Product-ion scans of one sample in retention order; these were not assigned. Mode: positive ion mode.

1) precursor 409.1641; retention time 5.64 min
ProductMz | rel_int
107.048 | 0.07
107.081 | 0.08
110.058 | 0.10
110.108 | 0.08
113.024 | 0.10
123.116 | 0.08
147.083 | 0.09
161.133 | 0.13
175.077 | 0.07
193.135 | 0.09
198.901 | 0.09
203.176 | 0.07
220.965 | 0.07
221.157 | 0.08
241.071 | 0.07
245.075 | 0.09
247.999 | 0.08
250.863 | 0.08
269.949 | 0.08
276.954 | 0.07
279.065 | 0.08
289.108 | 0.09
292.292 | 0.07
320.963 | 0.08
322.026 | 0.07
322.261 | 0.10
381.180 | 0.08
409.163 | 1.00

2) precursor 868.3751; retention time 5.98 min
ProductMz | rel_int
153.056 | 0.03
226.902 | 0.03
240.281 | 0.02
256.819 | 0.02
304.904 | 0.02
330.820 | 0.02
363.342 | 0.03
366.007 | 0.03
395.227 | 0.02
426.916 | 0.03
437.192 | 0.11
438.199 | 0.09
453.168 | 1.00
454.173 | 0.26
454.222 | 0.02
455.165 | 0.12
456.170 | 0.02
539.015 | 0.03
557.155 | 0.02
571.059 | 0.02
574.704 | 0.02
605.551 | 0.02
606.552 | 0.03
656.883 | 0.02
682.869 | 0.03
690.323 | 0.02
715.072 | 0.03
818.987 | 0.02

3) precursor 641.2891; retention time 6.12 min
ProductMz | rel_int
117.064 | 0.09
119.084 | 0.25
135.082 | 0.09
161.093 | 0.13
166.035 | 0.08
169.105 | 0.08
175.037 | 0.09
211.052 | 0.08
223.130 | 0.08
229.135 | 0.09
230.138 | 0.09
233.076 | 0.41
234.079 | 0.09
242.084 | 0.16
300.113 | 1.00
301.118 | 0.14
302.103 | 0.10
366.235 | 0.10
367.149 | 0.84
368.158 | 0.27
369.152 | 0.08
369.663 | 0.11
415.226 | 0.16
434.186 | 0.53
434.685 | 0.26
435.185 | 0.11
437.194 | 0.14
521.144 | 0.13

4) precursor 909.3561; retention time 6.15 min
ProductMz | rel_int
125.111 | 0.07
174.160 | 0.06
185.014 | 0.06
295.106 | 0.07
345.234 | 0.06
358.004 | 0.07
401.018 | 0.07
414.962 | 0.09
437.196 | 1.00
437.251 | 0.14
438.201 | 0.49
439.210 | 0.10
471.181 | 0.06
479.156 | 0.07
483.224 | 0.08
489.181 | 0.07
491.132 | 0.19
492.151 | 0.06
493.134 | 0.11
495.151 | 0.18
496.164 | 0.13
497.156 | 0.18
497.348 | 0.07
499.167 | 0.28
500.176 | 0.09
518.991 | 0.06
601.480 | 0.07
707.428 | 0.06

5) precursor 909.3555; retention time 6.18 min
ProductMz | rel_int
107.967 | 0.11
288.930 | 0.12
329.159 | 0.10
351.105 | 0.10
365.805 | 0.10
400.254 | 0.12
437.193 | 1.00
438.196 | 0.18
439.197 | 0.12
456.214 | 0.12
475.052 | 0.13
489.088 | 0.12
491.135 | 0.09
492.148 | 0.10
495.120 | 0.09
495.159 | 0.14
495.222 | 0.13
496.141 | 0.13
499.160 | 0.21
499.188 | 0.21
503.047 | 0.12
565.183 | 0.14
571.771 | 0.09
641.123 | 0.12
643.194 | 0.12
860.282 | 0.12
865.029 | 0.10
873.357 | 0.11

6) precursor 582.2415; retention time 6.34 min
ProductMz | rel_int
158.905 | 0.13
166.076 | 0.10
166.094 | 0.09
184.077 | 0.08
214.008 | 0.10
214.160 | 0.09
235.062 | 0.09
253.932 | 0.08
264.888 | 0.12
273.961 | 0.09
282.289 | 0.08
300.978 | 0.10
303.127 | 0.17
304.828 | 0.08
327.201 | 0.10
342.966 | 0.10
354.949 | 0.08
358.234 | 0.09
368.720 | 0.10
397.024 | 0.10
429.285 | 0.09
431.962 | 0.09
437.013 | 0.13
437.196 | 1.00
438.200 | 0.42
472.176 | 0.08
482.268 | 0.09
579.283 | 0.12

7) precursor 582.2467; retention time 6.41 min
ProductMz | rel_int
119.082 | 0.13
129.141 | 0.11
165.055 | 0.14
167.043 | 0.12
168.042 | 0.16
176.070 | 0.10
185.989 | 0.10
203.137 | 0.11
207.126 | 0.16
240.817 | 0.11
241.976 | 0.13
265.270 | 0.11
303.125 | 0.10
322.200 | 0.13
324.087 | 0.11
324.176 | 0.11
336.974 | 0.13
368.235 | 0.10
377.884 | 0.11
378.224 | 0.13
378.746 | 0.11
382.014 | 0.12
422.190 | 0.10
437.194 | 1.00
438.203 | 0.31
439.281 | 0.13
457.817 | 0.11
465.303 | 0.12

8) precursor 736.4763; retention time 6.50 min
ProductMz | rel_int
109.102 | 0.05
125.004 | 0.06
130.010 | 0.05
160.037 | 0.06
171.073 | 0.07
184.075 | 0.24
185.076 | 0.08
186.078 | 0.05
211.049 | 0.05
256.966 | 0.05
282.275 | 0.05
318.305 | 0.05
322.273 | 0.16
323.163 | 0.20
324.166 | 0.05
408.216 | 0.05
435.062 | 0.06
435.183 | 0.06
437.071 | 0.05
437.196 | 1.00
437.247 | 0.14
438.196 | 0.24
438.278 | 0.06
439.204 | 0.07
439.477 | 0.05
543.302 | 0.05
617.306 | 0.06
734.573 | 0.07

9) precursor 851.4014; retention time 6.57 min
ProductMz | rel_int
122.050 | 0.14
147.025 | 0.10
168.031 | 0.08
190.906 | 0.09
214.157 | 0.12
286.146 | 0.11
327.014 | 0.11
339.152 | 0.09
355.211 | 0.10
413.502 | 0.09
425.488 | 0.09
428.162 | 0.10
437.113 | 0.11
437.193 | 1.00
437.292 | 0.12
438.198 | 0.15
438.303 | 0.09
439.202 | 0.10
492.237 | 0.08
540.180 | 0.08
580.226 | 0.08
586.367 | 0.12
610.957 | 0.09
618.285 | 0.11
622.359 | 0.10
635.119 | 0.08
689.431 | 0.09
849.410 | 0.09

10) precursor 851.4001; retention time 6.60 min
ProductMz | rel_int
133.065 | 0.10
175.029 | 0.12
176.067 | 0.11
184.088 | 0.13
247.236 | 0.13
256.976 | 0.15
259.115 | 0.12
321.654 | 0.10
347.139 | 0.10
349.227 | 0.15
393.266 | 0.12
398.482 | 0.14
414.975 | 0.10
437.195 | 1.00
438.197 | 0.47
459.247 | 0.09
467.269 | 0.11
524.312 | 0.10
540.198 | 0.10
557.062 | 0.10
575.503 | 0.12
577.516 | 0.17
669.055 | 0.11
706.339 | 0.11
742.569 | 0.12
745.101 | 0.14
810.346 | 0.10
819.078 | 0.10

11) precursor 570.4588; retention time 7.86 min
ProductMz | rel_int
85.097 | 0.10
87.039 | 0.09
89.058 | 0.24
112.035 | 0.09
119.084 | 0.10
133.085 | 1.00
134.089 | 0.10
135.110 | 0.11
145.033 | 0.09
157.101 | 0.08
177.110 | 0.37
178.114 | 0.08
197.130 | 0.10
203.089 | 0.08
221.140 | 0.19
241.126 | 0.08
252.098 | 0.08
264.273 | 0.08
272.768 | 0.08
289.255 | 0.08
302.158 | 0.08
312.006 | 0.09
327.199 | 0.23
353.218 | 0.09
355.376 | 0.08
371.234 | 0.32
372.237 | 0.17
568.578 | 0.08

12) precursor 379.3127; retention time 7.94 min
ProductMz | rel_int
124.048 | 0.10
127.127 | 0.05
150.090 | 0.10
166.063 | 0.08
177.063 | 0.07
181.078 | 0.11
182.085 | 0.46
183.083 | 0.11
184.012 | 0.12
184.071 | 0.44
185.079 | 0.09
187.145 | 0.07
188.117 | 0.07
190.091 | 0.07
192.994 | 0.05
195.090 | 0.08
196.093 | 0.08
197.105 | 0.11
202.107 | 0.09
208.203 | 0.13
235.895 | 0.09
264.268 | 0.22
265.279 | 0.12
293.197 | 0.11
312.329 | 0.12
327.067 | 0.05
362.342 | 0.08
379.312 | 1.00

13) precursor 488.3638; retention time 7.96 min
ProductMz | rel_int
98.095 | 0.34
105.064 | 0.31
107.085 | 0.37
146.084 | 0.27
150.129 | 0.39
151.041 | 0.30
166.155 | 0.30
167.110 | 0.30
176.069 | 0.51
189.111 | 0.27
207.066 | 0.37
207.111 | 0.37
231.153 | 0.47
253.201 | 0.32
270.057 | 0.29
281.108 | 0.30
320.176 | 0.36
355.320 | 0.28
367.309 | 0.28
376.177 | 0.27
394.283 | 0.32
408.782 | 0.36
413.320 | 0.29
422.304 | 0.30
450.285 | 0.38
485.390 | 0.35
486.282 | 0.30
488.363 | 1.00

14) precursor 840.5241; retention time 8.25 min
ProductMz | rel_int
86.094 | 0.12
104.104 | 0.09
124.995 | 0.09
130.032 | 0.09
162.952 | 0.08
168.059 | 0.08
184.073 | 1.00
185.080 | 0.16
204.082 | 0.16
207.208 | 0.08
207.999 | 0.08
251.126 | 0.08
478.342 | 0.08
526.334 | 0.08
576.529 | 0.09
578.515 | 0.21
579.535 | 0.19
579.615 | 0.09
580.542 | 0.17
599.501 | 0.09
656.585 | 0.16
722.540 | 0.11
774.545 | 0.08
780.578 | 0.12
781.622 | 0.09
782.574 | 0.27
785.563 | 0.08
840.525 | 0.09

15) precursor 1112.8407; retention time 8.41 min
ProductMz | rel_int
86.097 | 0.09
104.101 | 0.09
119.084 | 0.10
126.029 | 0.10
300.261 | 0.10
311.262 | 0.08
313.271 | 0.12
448.979 | 0.09
647.482 | 0.08
652.159 | 0.08
671.432 | 0.09
723.504 | 0.14
724.510 | 0.12
725.500 | 0.08
725.551 | 0.08
778.191 | 0.09
779.988 | 0.11
781.622 | 0.22
782.568 | 1.00
783.573 | 0.59
783.718 | 0.08
784.574 | 0.20
800.491 | 0.09
810.607 | 0.09
811.586 | 0.09
829.482 | 0.08
953.501 | 0.10
966.503 | 0.08

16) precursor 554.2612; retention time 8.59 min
ProductMz | rel_int
89.059 | 0.10
136.086 | 0.10
138.153 | 0.16
184.070 | 0.12
185.079 | 0.08
195.015 | 0.14
196.213 | 0.10
198.089 | 0.09
232.291 | 0.11
249.127 | 0.08
260.788 | 0.08
265.133 | 0.08
272.191 | 0.09
285.111 | 0.09
291.188 | 0.08
355.174 | 0.12
362.236 | 0.09
371.101 | 0.09
379.287 | 0.09
403.198 | 0.08
419.183 | 0.41
494.281 | 0.08
495.329 | 0.09
506.800 | 0.08
511.316 | 0.10
530.232 | 0.09
551.796 | 0.09
554.260 | 1.00

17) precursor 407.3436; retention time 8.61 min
ProductMz | rel_int
89.063 | 0.03
89.100 | 0.04
95.084 | 0.06
96.075 | 0.03
98.963 | 0.03
98.983 | 0.04
124.996 | 0.04
152.054 | 0.04
169.076 | 0.04
178.125 | 0.03
179.039 | 0.03
181.018 | 0.03
182.084 | 0.16
183.027 | 0.04
183.094 | 0.05
184.074 | 0.10
195.089 | 0.05
199.108 | 0.03
215.106 | 0.03
227.133 | 0.03
252.268 | 0.04
263.254 | 0.03
264.267 | 0.07
266.157 | 0.04
322.039 | 0.03
337.295 | 0.03
353.198 | 0.03
407.343 | 1.00

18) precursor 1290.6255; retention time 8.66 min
ProductMz | rel_int
306.942 | 0.02
507.162 | 0.02
632.648 | 0.02
633.634 | 0.02
636.221 | 0.02
637.217 | 0.02
637.305 | 1.00
637.404 | 0.02
637.422 | 0.02
638.167 | 0.02
638.311 | 0.22
639.309 | 0.06
640.307 | 0.05
654.330 | 0.29
654.473 | 0.02
655.332 | 0.11
656.339 | 0.03
659.285 | 0.26
659.371 | 0.03
660.293 | 0.04
759.653 | 0.03
760.584 | 0.03
760.656 | 0.04
804.567 | 0.02
858.572 | 0.02
1273.602 | 0.03
1277.606 | 0.02

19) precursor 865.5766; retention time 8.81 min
ProductMz | rel_int
109.096 | 0.13
114.100 | 0.19
137.140 | 0.14
180.136 | 0.17
184.075 | 0.62
207.992 | 0.13
263.232 | 0.16
394.283 | 0.16
409.284 | 0.13
435.190 | 0.13
504.331 | 0.16
508.295 | 0.18
524.361 | 0.15
603.540 | 0.22
604.534 | 0.15
605.552 | 1.00
606.554 | 0.32
613.483 | 0.14
629.614 | 0.13
648.630 | 0.13
660.587 | 0.19
682.635 | 0.15
746.490 | 0.15
760.562 | 0.13
782.580 | 0.16
783.572 | 0.14
808.585 | 0.13
862.703 | 0.14

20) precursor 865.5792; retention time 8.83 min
ProductMz | rel_int
97.060 | 0.15
104.107 | 0.14
116.109 | 0.14
176.067 | 0.14
184.073 | 0.47
184.109 | 0.16
239.237 | 0.13
263.011 | 0.14
265.257 | 0.15
266.254 | 0.14
267.282 | 0.14
283.022 | 0.27
283.264 | 0.15
335.155 | 0.13
341.336 | 0.13
356.178 | 0.14
553.255 | 0.16
582.545 | 0.13
590.406 | 0.15
603.543 | 0.29
604.536 | 0.30
605.552 | 1.00
606.554 | 0.63
607.568 | 0.14
637.420 | 0.14
810.619 | 0.30
846.427 | 0.18
863.624 | 0.27

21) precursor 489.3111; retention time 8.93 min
ProductMz | rel_int
102.092 | 0.09
104.007 | 0.12
119.084 | 0.13
120.077 | 0.11
130.082 | 0.13
134.096 | 0.08
146.979 | 0.10
176.069 | 0.09
184.069 | 0.10
201.057 | 0.09
210.184 | 0.09
224.173 | 0.10
262.154 | 0.10
263.127 | 0.11
285.007 | 0.16
301.201 | 0.09
305.189 | 0.09
353.138 | 0.09
369.368 | 0.10
370.332 | 0.11
373.068 | 0.13
426.422 | 0.13
475.217 | 0.11
479.747 | 0.11
486.274 | 0.09
487.285 | 0.11
487.406 | 0.11
489.312 | 1.00

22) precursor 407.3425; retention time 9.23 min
ProductMz | rel_int
49.001 | 0.12
107.085 | 0.14
123.122 | 0.13
124.998 | 0.13
138.097 | 0.11
149.132 | 0.15
158.810 | 0.11
168.088 | 0.09
175.108 | 0.11
181.025 | 0.11
184.073 | 1.00
185.082 | 0.14
196.831 | 0.10
201.034 | 0.12
208.935 | 0.11
250.009 | 0.09
257.230 | 0.13
264.262 | 0.31
264.305 | 0.13
265.268 | 0.14
328.053 | 0.10
363.375 | 0.15
363.804 | 0.14
373.314 | 0.13
391.202 | 0.09
404.380 | 0.10
405.228 | 0.11
405.340 | 0.10

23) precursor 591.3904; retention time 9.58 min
ProductMz | rel_int
89.053 | 0.06
117.086 | 0.08
149.129 | 0.06
153.058 | 0.09
161.120 | 0.08
163.067 | 0.10
209.070 | 0.07
215.120 | 0.06
231.156 | 0.06
247.211 | 0.09
253.065 | 0.06
266.164 | 0.06
272.965 | 0.07
309.333 | 0.06
310.312 | 0.07
311.314 | 0.07
349.127 | 0.06
367.146 | 0.08
385.366 | 0.07
391.368 | 0.08
401.340 | 0.07
421.242 | 0.06
478.273 | 0.07
479.264 | 0.20
480.314 | 0.09
588.433 | 0.06
589.553 | 0.09
591.393 | 1.00

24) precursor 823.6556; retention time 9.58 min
ProductMz | rel_int
83.044 | 0.10
86.097 | 0.10
146.980 | 0.19
155.999 | 0.11
164.945 | 0.10
176.146 | 0.11
184.073 | 1.00
184.115 | 0.11
185.069 | 0.10
199.215 | 0.11
222.113 | 0.10
257.916 | 0.12
265.263 | 0.11
305.988 | 0.13
405.213 | 0.10
423.325 | 0.43
424.325 | 0.10
441.332 | 0.25
442.336 | 0.17
466.775 | 0.11
545.410 | 0.11
638.476 | 0.11
642.585 | 0.12
643.585 | 0.10
762.500 | 0.11
766.573 | 0.31
775.514 | 0.11
820.535 | 0.11

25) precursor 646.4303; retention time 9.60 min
ProductMz | rel_int
133.087 | 0.08
169.803 | 0.08
205.092 | 0.08
207.139 | 0.09
223.094 | 0.15
234.148 | 0.25
241.107 | 0.20
243.149 | 0.08
256.137 | 0.08
264.264 | 0.09
280.157 | 0.17
283.116 | 0.11
320.147 | 0.17
321.149 | 0.09
362.155 | 0.11
394.291 | 0.11
422.181 | 0.09
472.271 | 0.13
474.281 | 0.09
532.290 | 0.09
534.303 | 0.16
584.396 | 0.09
585.403 | 0.21
586.406 | 0.12
590.370 | 0.08
643.454 | 0.09
644.414 | 1.00
646.435 | 0.63

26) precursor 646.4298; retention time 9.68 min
ProductMz | rel_int
90.060 | 0.08
102.072 | 0.08
150.130 | 0.07
202.110 | 0.07
216.104 | 0.08
217.145 | 0.08
223.093 | 0.23
233.088 | 0.09
234.149 | 0.13
244.128 | 0.07
262.141 | 0.13
264.268 | 0.27
280.156 | 0.22
283.123 | 0.09
298.161 | 0.10
299.171 | 0.11
396.272 | 0.09
474.282 | 0.10
475.283 | 0.10
568.425 | 0.08
584.390 | 0.11
586.406 | 0.32
587.407 | 0.14
588.406 | 0.11
589.375 | 0.07
590.396 | 0.12
644.416 | 0.19
646.427 | 1.00

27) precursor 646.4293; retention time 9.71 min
ProductMz | rel_int
85.027 | 0.20
121.014 | 0.18
191.161 | 0.19
194.091 | 0.22
205.083 | 0.18
210.074 | 0.17
223.096 | 0.39
223.121 | 0.20
234.148 | 0.25
241.107 | 0.35
244.138 | 0.28
262.147 | 0.58
262.283 | 0.18
263.150 | 0.20
264.147 | 0.18
264.270 | 0.53
265.104 | 0.30
272.187 | 0.19
280.157 | 0.54
281.164 | 0.26
283.125 | 0.17
322.164 | 0.18
478.268 | 0.20
492.726 | 0.19
586.409 | 0.58
587.404 | 0.22
644.413 | 0.21
646.427 | 1.00

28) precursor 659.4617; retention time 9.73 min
ProductMz | rel_int
123.120 | 0.13
124.081 | 0.10
140.064 | 0.10
168.116 | 0.10
177.089 | 0.23
178.098 | 0.11
184.072 | 0.10
238.122 | 0.12
241.157 | 0.13
269.150 | 0.18
307.198 | 0.11
353.211 | 0.11
354.279 | 0.13
391.226 | 0.11
417.275 | 0.21
418.216 | 0.11
463.277 | 0.13
465.327 | 0.31
487.320 | 0.11
530.301 | 0.10
547.334 | 0.13
547.400 | 0.12
575.767 | 0.10
599.440 | 0.16
600.443 | 0.18
625.407 | 0.10
655.346 | 0.10
659.458 | 1.00

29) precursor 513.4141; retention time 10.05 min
ProductMz | rel_int
56.940 | 0.08
82.008 | 0.06
95.082 | 0.15
109.102 | 0.07
110.064 | 0.09
142.083 | 0.08
147.121 | 0.08
178.900 | 0.07
186.917 | 0.06
215.088 | 0.06
220.129 | 0.07
226.160 | 0.06
234.088 | 0.07
245.205 | 0.09
256.272 | 0.07
271.313 | 0.06
271.778 | 0.06
322.343 | 0.08
329.178 | 0.06
338.131 | 0.08
354.971 | 0.07
366.216 | 0.07
369.350 | 0.06
407.838 | 0.10
465.312 | 0.07
503.708 | 0.07
510.953 | 0.08
513.413 | 1.00

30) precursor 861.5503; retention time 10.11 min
ProductMz | rel_int
149.057 | 0.11
184.071 | 0.23
283.999 | 0.09
321.136 | 0.09
415.177 | 1.00
416.177 | 0.20
418.175 | 0.08
471.236 | 0.86
472.246 | 0.22
527.300 | 0.63
528.304 | 0.22
529.303 | 0.08
563.235 | 0.36
564.230 | 0.12
581.238 | 0.27
582.242 | 0.15
583.369 | 0.08
619.294 | 0.22
620.292 | 0.11
637.303 | 0.19
638.301 | 0.12
675.353 | 0.18
731.420 | 0.18
732.414 | 0.16
733.415 | 0.10
787.476 | 0.20
859.556 | 0.11
861.550 | 0.08

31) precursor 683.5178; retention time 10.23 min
ProductMz | rel_int
58.072 | 0.08
159.079 | 0.08
205.088 | 0.18
233.082 | 0.26
234.150 | 0.11
244.135 | 0.10
251.091 | 1.00
262.144 | 0.07
269.103 | 0.99
270.106 | 0.10
279.158 | 0.10
288.122 | 0.12
289.153 | 0.08
290.136 | 0.11
291.155 | 0.07
306.134 | 0.08
307.144 | 0.11
308.150 | 0.50
309.154 | 0.13
325.164 | 0.28
326.173 | 0.13
363.210 | 0.08
380.211 | 0.07
382.219 | 0.16
470.824 | 0.07
545.384 | 0.08
574.336 | 0.11
607.423 | 0.08

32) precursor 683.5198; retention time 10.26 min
ProductMz | rel_int
61.053 | 0.10
71.980 | 0.10
137.061 | 0.10
139.080 | 0.10
205.087 | 0.15
232.127 | 0.13
233.078 | 0.21
233.143 | 0.10
234.150 | 0.13
244.135 | 0.10
251.092 | 0.58
256.008 | 0.10
262.145 | 0.36
269.104 | 0.88
272.127 | 0.13
280.153 | 0.16
281.171 | 0.10
288.118 | 0.17
290.143 | 0.23
306.183 | 0.10
308.152 | 1.00
309.155 | 0.14
311.110 | 0.15
325.167 | 0.34
364.213 | 0.18
382.222 | 0.16
437.297 | 0.12
496.278 | 0.10

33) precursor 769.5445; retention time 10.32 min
ProductMz | rel_int
93.071 | 0.11
101.069 | 0.22
109.100 | 0.11
120.964 | 0.25
146.980 | 0.22
164.006 | 0.22
173.153 | 0.12
184.071 | 1.00
186.069 | 0.12
194.999 | 0.11
291.269 | 0.11
334.163 | 0.11
352.184 | 0.14
408.250 | 0.12
421.263 | 0.15
468.372 | 0.14
477.316 | 0.13
493.380 | 0.12
599.507 | 0.14
605.403 | 0.13
605.557 | 0.27
626.527 | 0.11
627.532 | 0.30
627.639 | 0.14
628.529 | 0.38
631.560 | 0.21
632.571 | 0.12
769.540 | 0.25

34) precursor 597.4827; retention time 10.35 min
ProductMz | rel_int
107.048 | 0.09
125.071 | 0.10
133.063 | 0.21
151.075 | 0.13
161.058 | 0.22
179.069 | 0.24
190.119 | 0.22
191.108 | 0.08
192.138 | 0.15
193.140 | 0.10
197.082 | 0.15
207.063 | 0.37
216.101 | 0.10
218.117 | 0.08
220.097 | 0.09
225.077 | 1.00
226.080 | 0.16
236.129 | 0.18
243.090 | 0.09
254.933 | 0.09
262.108 | 0.17
264.123 | 0.61
265.121 | 0.11
281.139 | 0.51
282.133 | 0.13
299.147 | 0.09
337.197 | 0.11
488.297 | 0.13

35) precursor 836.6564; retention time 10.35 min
ProductMz | rel_int
141.122 | 0.09
146.982 | 0.10
184.072 | 1.00
184.103 | 0.10
185.075 | 0.10
207.997 | 0.09
233.084 | 0.08
244.101 | 0.09
249.133 | 0.10
285.913 | 0.12
319.226 | 0.09
349.233 | 0.09
360.210 | 0.09
599.579 | 0.10
651.533 | 0.13
721.485 | 0.13
747.492 | 0.14
747.602 | 0.08
748.479 | 0.11
749.479 | 0.09
769.584 | 0.09
774.581 | 0.09
780.537 | 0.21
781.488 | 0.09
782.583 | 0.10
795.608 | 0.09
834.688 | 0.09
836.656 | 0.64

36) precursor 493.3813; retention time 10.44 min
ProductMz | rel_int
109.060 | 0.12
139.035 | 0.07
153.051 | 0.06
166.115 | 0.07
181.046 | 0.07
182.084 | 0.06
193.055 | 0.06
196.119 | 0.07
205.140 | 0.08
209.119 | 0.08
223.080 | 0.08
263.199 | 0.06
278.700 | 0.07
283.265 | 0.06
289.252 | 0.07
309.105 | 0.12
310.110 | 0.09
365.169 | 0.07
378.688 | 0.07
383.216 | 0.08
405.329 | 1.00
406.335 | 0.41
406.369 | 0.08
433.322 | 0.58
434.325 | 0.36
451.334 | 0.23
452.345 | 0.08
493.383 | 0.07

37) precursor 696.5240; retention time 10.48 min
ProductMz | rel_int
143.920 | 0.07
177.121 | 0.07
181.053 | 0.08
241.142 | 0.07
246.153 | 0.10
247.149 | 0.08
256.135 | 0.15
261.116 | 0.07
274.144 | 0.24
275.153 | 0.07
278.153 | 0.07
292.156 | 0.21
292.207 | 0.07
302.142 | 0.15
303.144 | 0.15
310.315 | 0.08
320.150 | 1.00
321.155 | 0.19
322.152 | 0.07
338.162 | 0.09
376.220 | 0.09
394.221 | 0.09
428.244 | 0.08
588.349 | 0.17
640.455 | 0.11
641.466 | 0.07
693.537 | 0.07
694.631 | 0.27

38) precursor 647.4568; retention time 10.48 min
ProductMz | rel_int
125.098 | 0.06
132.083 | 0.06
154.108 | 0.07
176.099 | 0.06
177.113 | 0.05
192.040 | 0.05
211.211 | 0.05
239.152 | 0.05
254.059 | 0.06
254.073 | 0.06
255.074 | 0.07
262.256 | 0.06
264.269 | 0.16
279.075 | 0.06
279.201 | 0.06
282.284 | 0.10
335.224 | 0.05
405.194 | 0.05
503.660 | 0.05
535.328 | 0.17
535.405 | 0.05
536.336 | 0.15
591.509 | 0.06
608.728 | 0.05
637.110 | 0.05
644.631 | 0.07
645.624 | 0.05
647.454 | 1.00

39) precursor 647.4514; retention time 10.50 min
ProductMz | rel_int
112.050 | 0.05
162.154 | 0.04
208.065 | 0.05
237.069 | 0.05
252.259 | 0.05
253.081 | 0.05
255.074 | 0.05
262.250 | 0.06
264.118 | 0.05
264.269 | 0.12
265.272 | 0.09
269.296 | 0.05
280.918 | 0.06
282.275 | 0.05
311.960 | 0.05
314.278 | 0.05
323.146 | 0.05
335.217 | 0.07
423.199 | 0.08
489.471 | 0.05
516.169 | 0.05
535.327 | 0.10
536.327 | 0.05
537.345 | 0.10
538.218 | 0.06
645.138 | 0.07
645.455 | 0.08
647.450 | 1.00

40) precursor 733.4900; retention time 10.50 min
ProductMz | rel_int
87.041 | 0.11
104.101 | 0.09
144.078 | 0.09
174.149 | 0.08
184.074 | 1.00
185.080 | 0.18
193.157 | 0.10
199.134 | 0.09
252.044 | 0.09
265.257 | 0.11
278.229 | 0.08
279.084 | 0.09
279.128 | 0.11
282.215 | 0.11
322.243 | 0.09
366.244 | 0.09
387.281 | 0.09
401.341 | 0.08
449.213 | 0.09
561.346 | 0.09
588.424 | 0.08
622.387 | 0.13
672.639 | 0.11
673.464 | 0.16
702.420 | 0.08
730.624 | 0.08
731.573 | 0.09
733.490 | 0.48

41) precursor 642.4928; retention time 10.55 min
ProductMz | rel_int
119.082 | 0.21
136.062 | 0.22
157.093 | 0.19
163.077 | 0.20
167.069 | 0.32
181.051 | 0.49
182.060 | 0.19
192.067 | 0.20
209.082 | 0.35
213.110 | 0.22
226.082 | 0.20
239.176 | 0.20
253.071 | 1.00
254.077 | 0.34
271.078 | 0.30
272.082 | 0.32
281.141 | 0.20
283.265 | 0.35
313.273 | 0.39
314.276 | 0.23
338.193 | 0.20
350.037 | 0.19
373.176 | 0.19
455.306 | 0.20
507.410 | 0.19
508.413 | 0.29
601.451 | 0.20
623.504 | 0.20

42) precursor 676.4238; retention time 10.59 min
ProductMz | rel_int
95.086 | 0.17
105.117 | 0.15
119.083 | 0.17
124.084 | 0.14
139.089 | 0.14
257.022 | 0.14
261.041 | 0.12
263.252 | 0.12
283.110 | 0.14
292.297 | 0.15
310.311 | 0.15
335.221 | 0.13
367.341 | 0.12
387.295 | 0.13
389.230 | 0.14
391.261 | 0.33
488.335 | 0.14
522.405 | 0.13
551.328 | 0.15
560.414 | 0.13
577.402 | 0.14
629.523 | 0.12
672.616 | 0.20
673.177 | 0.12
673.499 | 1.00
674.503 | 0.21
674.654 | 0.16
676.425 | 0.74

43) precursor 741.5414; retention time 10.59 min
ProductMz | rel_int
68.990 | 0.13
89.053 | 0.17
113.127 | 0.13
120.079 | 0.17
122.974 | 0.14
155.108 | 0.15
184.070 | 0.18
203.099 | 0.12
205.082 | 0.20
207.125 | 0.13
219.062 | 0.13
239.049 | 0.12
244.222 | 0.16
253.069 | 0.21
269.222 | 0.14
309.100 | 0.15
319.201 | 0.15
414.200 | 0.13
537.521 | 0.23
574.135 | 0.13
599.503 | 0.28
604.547 | 0.23
605.548 | 0.44
674.483 | 0.22
683.532 | 0.19
738.551 | 1.00
739.551 | 0.34
739.655 | 0.14

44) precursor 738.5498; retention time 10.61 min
ProductMz | rel_int
133.099 | 0.05
164.010 | 0.08
184.074 | 0.16
202.141 | 0.04
204.994 | 0.05
208.128 | 0.05
243.229 | 0.05
253.071 | 0.07
264.266 | 0.05
311.112 | 0.05
348.150 | 0.06
351.105 | 0.07
376.169 | 0.05
476.830 | 0.06
506.348 | 0.05
514.048 | 0.05
517.479 | 0.05
575.485 | 0.04
594.509 | 0.05
599.495 | 0.08
600.494 | 0.05
672.481 | 0.07
675.416 | 0.07
700.428 | 0.05
734.562 | 0.06
736.433 | 0.05
736.494 | 0.06
738.552 | 1.00

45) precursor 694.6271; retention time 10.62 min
ProductMz | rel_int
102.076 | 0.17
108.085 | 0.16
127.082 | 0.12
160.085 | 0.11
228.227 | 0.11
238.217 | 0.12
247.176 | 0.11
281.304 | 0.15
287.297 | 0.11
291.928 | 0.19
294.133 | 0.12
312.300 | 0.11
320.158 | 0.15
321.248 | 0.12
327.331 | 0.11
365.178 | 0.14
367.301 | 0.12
369.360 | 0.12
376.212 | 0.12
397.197 | 0.12
506.377 | 0.12
524.521 | 0.14
629.594 | 0.17
636.486 | 0.12
691.454 | 0.11
692.460 | 0.15
692.588 | 0.14
694.628 | 1.00

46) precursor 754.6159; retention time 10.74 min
ProductMz | rel_int
86.094 | 0.09
87.044 | 0.06
125.000 | 0.06
142.118 | 0.06
146.984 | 0.07
158.945 | 0.07
163.076 | 0.05
181.048 | 0.05
181.087 | 0.10
184.074 | 1.00
184.104 | 0.11
191.065 | 0.06
213.047 | 0.06
225.073 | 0.05
235.052 | 0.05
236.111 | 0.05
253.071 | 0.20
264.260 | 0.05
271.087 | 0.13
295.195 | 0.05
305.107 | 0.07
323.112 | 0.05
407.718 | 0.07
565.543 | 0.05
633.592 | 0.05
695.460 | 0.05
697.481 | 0.05
752.531 | 0.05

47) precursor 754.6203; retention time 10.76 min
ProductMz | rel_int
124.997 | 0.06
133.090 | 0.07
146.982 | 0.06
153.061 | 0.07
181.049 | 0.08
182.049 | 0.07
184.072 | 1.00
207.062 | 0.09
209.077 | 0.07
226.103 | 0.07
227.198 | 0.08
235.063 | 0.07
253.073 | 0.45
254.079 | 0.10
263.869 | 0.07
271.085 | 0.13
280.321 | 0.07
289.244 | 0.07
302.210 | 0.07
323.113 | 0.10
357.929 | 0.06
362.285 | 0.07
554.526 | 0.07
591.238 | 0.06
613.538 | 0.07
613.573 | 0.08
713.616 | 0.06
736.552 | 0.06

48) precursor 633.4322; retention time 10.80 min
ProductMz | rel_int
101.064 | 0.13
111.077 | 0.15
129.057 | 0.18
139.110 | 0.13
163.115 | 0.14
168.044 | 0.14
171.116 | 0.17
173.075 | 0.13
191.103 | 0.17
203.179 | 0.13
237.111 | 0.12
241.075 | 0.15
264.269 | 0.14
265.269 | 0.14
265.291 | 0.17
282.291 | 0.12
332.242 | 0.16
340.287 | 0.15
385.178 | 0.13
409.187 | 0.18
410.181 | 0.13
465.237 | 0.12
482.328 | 0.12
521.304 | 0.15
522.312 | 0.27
579.372 | 0.12
613.473 | 0.16
633.434 | 1.00

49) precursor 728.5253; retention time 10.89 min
ProductMz | rel_int
145.064 | 0.17
146.978 | 0.13
153.161 | 0.13
166.100 | 0.15
182.092 | 0.13
184.074 | 0.15
191.969 | 0.18
203.127 | 0.14
207.100 | 0.41
235.094 | 0.28
236.101 | 0.14
237.070 | 0.22
238.075 | 0.14
261.079 | 0.32
279.089 | 1.00
280.093 | 0.26
292.015 | 0.14
297.097 | 0.66
298.100 | 0.21
353.157 | 0.31
355.179 | 0.13
409.221 | 0.31
410.220 | 0.28
605.541 | 0.18
627.540 | 0.18
666.481 | 0.18
667.484 | 0.16
673.468 | 0.42

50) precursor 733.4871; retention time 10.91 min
ProductMz | rel_int
145.072 | 0.04
156.066 | 0.04
184.074 | 0.24
195.103 | 0.05
207.106 | 0.06
235.096 | 0.10
260.130 | 0.04
267.915 | 0.04
269.110 | 0.04
279.089 | 0.27
280.091 | 0.13
297.099 | 0.18
335.149 | 0.04
354.163 | 0.06
427.676 | 0.04
492.603 | 0.04
561.338 | 0.07
574.866 | 0.04
615.506 | 0.07
617.402 | 0.04
618.406 | 0.08
621.363 | 0.13
622.368 | 0.06
673.466 | 0.12
674.474 | 0.10
730.522 | 0.11
731.534 | 0.13
733.489 | 1.00

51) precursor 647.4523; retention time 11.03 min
ProductMz | rel_int
121.101 | 0.06
149.059 | 0.05
149.091 | 0.06
165.053 | 0.08
166.061 | 0.05
186.122 | 0.05
211.061 | 0.10
212.069 | 0.05
213.066 | 0.05
229.069 | 0.05
230.076 | 0.05
244.124 | 0.05
262.258 | 0.05
264.266 | 0.14
275.200 | 0.05
282.278 | 0.06
286.144 | 0.14
318.179 | 0.05
323.163 | 0.05
332.218 | 0.05
363.187 | 0.06
441.288 | 0.05
475.309 | 0.05
535.323 | 0.09
644.499 | 0.07
644.596 | 0.05
645.477 | 0.07
647.454 | 1.00

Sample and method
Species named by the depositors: Homo sapiens
Mass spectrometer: maXis
Preparation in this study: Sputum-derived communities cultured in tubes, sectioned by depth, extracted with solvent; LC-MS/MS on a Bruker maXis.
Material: sputum culture section
Study: 3D WinCF Tubes
